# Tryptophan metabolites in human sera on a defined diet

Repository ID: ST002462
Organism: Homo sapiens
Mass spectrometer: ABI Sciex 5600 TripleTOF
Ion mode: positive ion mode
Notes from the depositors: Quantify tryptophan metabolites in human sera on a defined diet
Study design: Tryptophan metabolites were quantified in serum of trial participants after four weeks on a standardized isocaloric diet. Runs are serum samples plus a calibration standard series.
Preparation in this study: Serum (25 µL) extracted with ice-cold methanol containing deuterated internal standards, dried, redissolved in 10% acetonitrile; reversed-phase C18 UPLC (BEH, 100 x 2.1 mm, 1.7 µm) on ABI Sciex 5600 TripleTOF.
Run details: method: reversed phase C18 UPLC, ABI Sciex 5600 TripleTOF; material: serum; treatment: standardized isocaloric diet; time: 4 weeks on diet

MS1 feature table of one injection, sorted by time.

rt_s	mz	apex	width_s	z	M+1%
479	165.107	1.1e2	78	-	-
479	211.119	1.1e2	18	-	-
479	223.119	9.1e1	16	-	-
479	211.154	8.7e1	25	-	-
479	130.097	6.4e1	51	-	-
479	154.981	4.4e1	16	-	-
483	155.121	6.1e2	9	-	-
483	233.104	4.0e2	9	-	-
483	137.109	3.0e2	14	-	-
483	149.073	1.7e2	23	-	-
483	171.166	1.7e2	14	-	-
483	363.118	8.4e1	18	-	-
483	167.088	7.6e1	18	-	-
483	133.942	5.6e1	23	-	-
483	86.103	5.5e1	32	-	-
483	127.123	5.1e1	25	-	-
483	277.146	4.7e1	18	-	-
483	139.052	4.2e1	18	-	-
485	126.973	3.4e2	25	-	-
485	241.167	1.6e2	32	-	-
485	406.297	1.5e2	14	-	-
485	400.337	1.4e2	11	-	-
485	209.101	1.4e2	28	-	-
485	234.008	9.4e1	51	-	-
485	158.097	8.4e1	46	-	-
485	262.886	7.6e1	21	-	-
485	186.241	6.4e1	28	-	-
488	135.129	5.9e2	7	-	-
488	227.151	5.9e2	21	-	-
488	163.128	3.0e2	21	-	-
488	245.165	2.3e2	9	-	-
488	151.089	1.9e2	11	-	-
488	135.092	7.5e1	28	-	-
488	129.982	5.3e1	14	-	-
490	283.184	6.0e2	9	-	-
490	139.088	3.1e2	9	-	-
490	213.133	2.8e2	25	-	-
490	234.115	1.8e2	23	-	-
490	279.190	1.3e2	25	-	-
490	100.941	1.1e2	9	-	-
490	97.962	8.9e1	34	-	-
490	182.979	8.4e1	46	-	-
490	193.103	8.3e1	44	-	-
490	175.994	7.9e1	44	-	-
490	101.949	6.0e1	30	-	-
492	98.969	5.7e2	41	-	-
492	222.170	3.4e2	11	-	-
492	181.140	3.3e2	16	-	-
492	107.094	1.8e2	14	-	-
492	125.976	6.8e1	14	-	-
495	237.135	5.4e2	9	-	-
495	239.116	4.3e2	25	-	-
495	299.175	4.0e2	18	-	-
495	141.972	3.5e2	28	-	-
495	190.952	3.0e2	80	-	-
495	187.079	2.6e2	23	-	-
495	259.181	2.4e2	14	-	-
495	154.102	1.8e2	16	-	-
495	351.194	1.7e2	21	-	-
495	141.081	1.6e2	12	-	-
495	180.084	1.4e2	14	-	-
495	102.100	1.4e2	9	-	-
495	124.049	1.2e2	12	-	-
495	70.996	1.1e2	41	-	-
495	327.114	1.1e2	53	-	-
495	102.961	1.1e2	14	-	-
495	87.950	8.4e1	41	-	-
495	158.168	6.6e1	23	-	-
497	327.214	2.4e2	16	-	-
499	313.179	2.1e2	34	-	-
499	207.124	1.3e2	48	-	-
499	218.135	1.0e2	14	-	-
499	243.912	9.2e1	14	-	-
502	121.111	5.0e2	9	-	-
502	221.176	2.2e2	14	-	-
502	214.135	7.8e1	16	-	-
504	117.945	6.3e2	16	-	-
504	249.137	6.0e2	11	-	-
504	256.218	4.4e2	11	-	-
504	208.966	4.2e2	9	-	-
504	267.190	4.2e2	21	-	-
504	238.205	3.8e2	11	-	-
504	126.975	3.7e2	64	-	-
504	195.931	3.7e2	16	-	-
504	143.973	3.5e2	16	-	-
504	122.975	2.9e2	11	-	-
504	209.139	2.8e2	11	-	-
504	449.324	2.3e2	14	-	-
504	235.158	2.0e2	21	-	-
504	123.066	2.0e2	28	-	-
504	301.179	1.6e2	14	-	-
504	131.979	1.5e2	55	-	-
504	128.980	1.5e2	16	-	-
504	167.933	1.5e2	18	-	-
504	427.340	1.5e2	18	-	-
504	103.964	1.4e2	11	-	-
504	137.074	1.4e2	41	-	-
504	233.143	1.4e2	11	-	-
504	298.084	1.1e2	7	-	-
504	176.990	1.0e2	25	-	-
